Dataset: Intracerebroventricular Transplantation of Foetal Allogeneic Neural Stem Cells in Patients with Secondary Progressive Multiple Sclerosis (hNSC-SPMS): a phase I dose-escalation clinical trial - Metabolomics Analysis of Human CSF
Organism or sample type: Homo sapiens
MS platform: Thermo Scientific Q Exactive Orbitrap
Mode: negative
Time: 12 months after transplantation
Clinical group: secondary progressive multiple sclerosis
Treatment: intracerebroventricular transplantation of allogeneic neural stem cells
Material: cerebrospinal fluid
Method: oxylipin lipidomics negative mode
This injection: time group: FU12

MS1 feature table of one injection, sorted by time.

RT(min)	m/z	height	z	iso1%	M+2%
3.28	527.0209	7.0e4	-	-	-
3.28	145.9297	7.0e4	-	-	-
3.28	292.0147	6.5e4	-	-	-
3.28	371.9752	6.4e4	-	-	-
3.28	226.0238	6.2e4	-	-	-
3.28	246.9942	5.4e4	-	-	-
3.28	407.0069	5.1e4	-	-	-
3.28	399.0102	4.9e4	-	-	-
3.28	385.0116	4.5e4	-	-	-
3.28	559.9965	4.3e4	-	-	-
3.28	393.0532	4.2e4	-	-	-
3.28	407.9401	4.1e4	-	-	-
3.28	408.9311	4.0e4	-	-	-
3.28	458.0011	3.8e4	-	-	-
3.28	282.9950	3.5e4	-	-	-
3.28	484.9496	3.0e4	-	-	-
3.28	405.0275	3.0e4	-	-	-
3.28	359.0846	2.9e4	-	-	-
3.28	204.9400	2.8e4	-	-	-
3.28	280.9875	2.6e4	-	-	-
3.28	731.1777	2.4e4	-	-	-
3.28	241.1193	2.3e4	-	-	-
3.28	330.2369	2.2e4	-	-	-
3.29	320.0328	2.4e5	1	11	-
3.29	416.9618	1.6e5	1	25	53
3.29	357.0154	1.4e5	1	25	-
3.29	375.0246	1.4e5	1	28	-
3.29	461.9599	1.4e5	1	39	49
3.29	272.9926	1.1e5	-	-	-
3.29	301.0057	1.0e5	-	-	-
3.29	154.9464	9.7e4	-	-	-
3.29	227.9859	9.3e4	-	-	-
3.29	208.9751	8.6e4	-	-	-
3.29	321.0303	8.6e4	-	-	-
3.29	419.9605	8.5e4	-	-	-
3.29	421.0844	6.9e4	-	-	-
3.29	656.1609	6.1e4	-	-	-
3.29	420.9586	5.8e4	-	-	-
3.29	245.9966	5.7e4	-	-	-
3.29	228.9834	5.5e4	-	-	-
